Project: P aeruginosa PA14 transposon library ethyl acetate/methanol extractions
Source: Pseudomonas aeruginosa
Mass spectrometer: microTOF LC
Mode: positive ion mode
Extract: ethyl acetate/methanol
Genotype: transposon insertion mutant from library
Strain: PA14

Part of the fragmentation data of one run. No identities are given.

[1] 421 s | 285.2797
• (130.068 5)
• (146.058 7)
• (147.069 8)
• (163.049 5)
• (172.067 5)
• (174.055 5)
• (175.061 43)
• (177.077 6)
• (183.064 5)
• (184.078 9)
• (185.081 5)
• (186.054 100)
• (187.057 23)
• (188.071 23)
• (198.095 7)
• (200.068 16)
• (201.076 5)
• (202.079 14)

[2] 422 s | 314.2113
• (107.047 8)
• (135.080 13)
• (146.059 8)
• (147.061 11)
• (159.070 9)
• (174.064 11)
• (175.065 26)
• (184.072 13)
• (186.057 12)
• (188.066 8)
• (189.072 8)
• (198.088 7)
• (214.046 7)
• (225.038 9)
• (232.053 10)
• (260.057 9)
• (312.193 7)
• (314.211 100)

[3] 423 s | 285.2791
• (146.060 12)
• (147.070 7)
• (158.054 5)
• (159.068 21)
• (162.058 9)
• (172.073 5)
• (174.057 13)
• (175.065 68)
• (176.061 8)
• (183.067 6)
• (186.056 100)
• (187.057 10)
• (188.065 15)
• (189.078 10)
• (197.087 8)
• (198.088 7)
• (200.071 16)
• (202.082 11)

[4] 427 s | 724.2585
• (333.027 9)
• (334.025 4)
• (359.041 6)
• (367.072 5)
• (369.061 5)
• (415.105 4)
• (433.134 5)
• (549.217 7)
• (569.862 4)
• (627.159 5)
• (628.191 4)
• (667.207 13)
• (669.184 10)
• (683.233 100)
• (684.230 30)
• (685.230 37)
• (686.235 8)
• (722.357 6)

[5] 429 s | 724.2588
• (241.192 3)
• (287.210 2)
• (359.049 5)
• (381.062 2)
• (397.092 3)
• (399.081 3)
• (415.104 3)
• (417.110 3)
• (435.113 4)
• (628.175 4)
• (667.197 14)
• (668.214 4)
• (669.200 6)
• (683.232 100)
• (684.233 24)
• (685.230 38)
• (686.231 6)
• (687.235 4)

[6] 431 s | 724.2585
• (286.200 4)
• (333.056 5)
• (359.030 4)
• (361.047 5)
• (377.058 7)
• (381.060 4)
• (383.081 4)
• (399.074 5)
• (415.104 7)
• (417.099 5)
• (493.174 4)
• (627.165 7)
• (667.195 13)
• (668.218 11)
• (683.232 100)
• (684.234 38)
• (685.228 61)
• (686.240 11)

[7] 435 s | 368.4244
• (189.125 6)
• (322.143 4)
• (368.425 100)

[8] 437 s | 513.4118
• (95.089 3)
• (172.113 11)
• (173.105 4)
• (186.130 3)
• (205.077 4)
• (215.175 3)
• (260.160 4)
• (261.158 4)
• (277.156 4)
• (286.023 5)
• (342.274 4)
• (456.307 4)
• (471.117 4)
• (506.483 5)
• (510.328 7)
• (511.300 5)
• (511.447 3)
• (513.410 100)

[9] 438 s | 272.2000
• (130.061 9)
• (158.065 6)
• (159.070 56)
• (160.068 8)
• (168.072 8)
• (172.076 26)
• (173.080 6)
• (175.051 8)
• (183.064 7)
• (184.074 47)
• (184.161 6)
• (185.089 8)
• (186.084 13)
• (189.076 7)
• (200.078 6)
• (270.182 58)
• (270.312 7)
• (272.201 100)

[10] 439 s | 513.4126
• (116.052 41)
• (174.112 51)
• (191.189 34)
• (196.175 53)
• (199.060 37)
• (201.134 54)
• (211.145 54)
• (219.129 36)
• (258.159 54)
• (260.169 42)
• (306.166 51)
• (448.374 41)
• (452.134 34)
• (469.387 34)
• (473.081 51)
• (494.361 42)
• (510.390 41)
• (511.373 100)

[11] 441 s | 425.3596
• (107.093 3)
• (116.940 3)
• (146.159 3)
• (170.149 5)
• (184.889 3)
• (199.097 3)
• (203.129 3)
• (207.201 4)
• (260.160 3)
• (288.205 2)
• (322.166 2)
• (331.024 4)
• (391.259 2)
• (394.278 3)
• (414.231 4)
• (423.221 3)
• (423.322 21)
• (425.359 100)

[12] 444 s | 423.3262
• (167.987 3)
• (207.064 2)
• (221.060 4)
• (308.013 3)
• (318.175 2)
• (351.225 2)
• (357.139 2)
• (357.284 2)
• (377.247 3)
• (382.210 3)
• (391.260 2)
• (393.283 4)
• (398.315 2)
• (407.296 11)
• (408.303 6)
• (420.291 2)
• (421.327 2)
• (423.329 100)

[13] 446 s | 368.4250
• (165.977 5)
• (185.106 4)
• (188.066 13)
• (203.984 4)
• (284.299 7)
• (285.297 5)
• (363.175 6)
• (368.421 100)

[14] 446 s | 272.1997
• (119.080 34)
• (147.070 38)
• (159.074 100)
• (160.067 40)
• (168.086 88)
• (172.076 51)
• (173.080 56)
• (183.074 43)
• (184.069 26)
• (185.080 92)
• (186.072 26)
• (187.124 29)
• (200.079 26)
• (270.185 96)

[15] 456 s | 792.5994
• (124.083 4)
• (129.103 100)
• (130.158 84)
• (131.163 17)
• (260.169 5)
• (277.145 4)
• (278.090 6)
• (537.379 4)
• (551.329 7)
• (584.069 3)
• (607.386 6)
• (608.379 6)
• (686.434 3)
• (752.147 5)

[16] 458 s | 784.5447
• (122.098 100)
• (123.096 31)
• (124.088 12)
• (239.185 3)
• (265.169 3)
• (439.204 2)
• (440.226 3)
• (453.288 2)
• (495.267 5)
• (551.326 7)
• (607.394 5)
• (608.394 3)
• (665.455 2)

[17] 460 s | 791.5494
• (123.098 4)
• (128.148 4)
• (129.102 100)
• (130.161 45)
• (131.160 7)
• (211.776 5)
• (245.126 7)
• (495.270 14)
• (496.272 4)
• (552.317 7)
• (609.391 3)

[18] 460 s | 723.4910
• (383.128 2)
• (434.820 2)
• (439.201 6)
• (440.199 3)
• (495.264 21)
• (496.267 4)
• (551.328 19)
• (552.326 5)
• (607.389 17)
• (608.387 3)
• (663.453 6)
• (665.475 3)
• (685.431 100)
• (686.434 16)
• (703.442 3)

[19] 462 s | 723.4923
• (439.200 8)
• (440.199 2)
• (495.261 12)
• (496.271 4)
• (551.322 9)
• (552.321 4)
• (607.390 14)
• (608.392 5)
• (609.401 2)
• (663.459 4)
• (664.450 3)
• (685.430 100)
• (686.433 18)
• (687.451 3)
• (703.449 2)

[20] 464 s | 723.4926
• (439.204 7)
• (495.262 8)
• (496.257 3)
• (551.325 11)
• (552.320 3)
• (607.379 6)
• (608.396 3)
• (663.462 6)
• (664.465 2)
• (685.435 100)
• (686.436 15)

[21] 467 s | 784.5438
• (122.098 100)
• (123.098 16)
• (124.089 22)
• (156.141 3)
• (169.982 3)
• (260.149 3)
• (383.155 3)
• (452.285 3)
• (454.266 3)
• (495.262 3)
• (496.281 3)
• (551.336 4)
• (552.332 6)
• (607.396 5)
• (608.390 2)
• (609.433 2)
• (664.446 2)
• (714.948 3)

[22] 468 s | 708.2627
• (279.108 7)
• (299.025 11)
• (317.046 8)
• (335.050 6)
• (417.128 7)
• (496.260 6)
• (551.325 16)
• (651.200 12)
• (653.196 8)
• (663.445 7)
• (667.232 100)
• (668.235 32)
• (669.229 38)
• (670.233 20)
• (671.230 7)
• (685.251 7)
• (687.249 7)
• (708.264 6)

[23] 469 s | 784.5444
• (118.121 3)
• (122.097 100)
• (123.101 15)
• (124.088 11)
• (221.086 4)
• (269.023 3)
• (309.276 6)
• (327.091 4)
• (366.178 4)
• (373.176 3)
• (391.131 4)
• (440.179 4)
• (495.259 4)
• (607.384 13)
• (663.455 7)
• (685.415 3)
• (723.408 6)
• (779.611 3)

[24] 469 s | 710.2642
• (317.039 7)
• (333.056 10)
• (383.078 12)
• (433.115 8)
• (435.105 7)
• (439.189 9)
• (495.259 9)
• (607.377 8)
• (651.197 10)
• (652.196 7)
• (653.201 6)
• (663.442 7)
• (667.232 100)
• (668.231 33)
• (669.229 49)
• (670.231 13)
• (671.231 9)
• (685.234 8)

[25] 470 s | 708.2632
• (299.021 9)
• (315.056 4)
• (333.059 7)
• (383.073 6)
• (399.093 4)
• (433.121 5)
• (496.264 5)
• (551.326 7)
• (552.317 4)
• (595.141 5)
• (607.380 4)
• (651.194 14)
• (652.205 9)
• (653.199 8)
• (667.231 100)
• (668.233 26)
• (669.228 35)
• (670.244 11)

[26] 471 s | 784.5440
• (96.004 4)
• (118.128 4)
• (122.097 100)
• (123.100 16)
• (124.087 16)
• (146.976 4)
• (276.158 3)
• (297.276 3)
• (300.185 4)
• (383.128 4)
• (453.287 3)
• (495.261 6)
• (523.403 3)
• (525.417 3)
• (551.329 12)
• (607.386 6)
• (608.408 5)
• (664.471 3)

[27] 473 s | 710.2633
• (307.105 10)
• (317.040 24)
• (319.037 12)
• (333.050 11)
• (383.077 14)
• (495.254 23)
• (551.329 24)
• (552.334 15)
• (607.387 26)
• (608.389 10)
• (651.209 33)
• (653.202 14)
• (667.237 100)
• (668.233 31)
• (669.230 63)
• (670.227 19)
• (671.202 25)
• (695.566 10)

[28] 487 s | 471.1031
• (116.060 17)
• (119.087 9)
• (172.116 100)
• (204.084 9)
• (206.999 9)
• (287.175 8)
• (288.022 7)
• (296.006 9)
• (318.175 8)
• (329.311 7)
• (369.359 8)
• (395.165 7)
• (424.255 8)
• (468.397 11)
• (469.380 11)

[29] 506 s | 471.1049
• (90.977 12)
• (116.058 21)
• (123.112 7)
• (158.965 9)
• (172.118 100)
• (210.064 6)
• (255.993 6)
• (265.160 7)
• (368.367 12)
• (469.307 6)
• (469.425 7)
• (471.111 5)
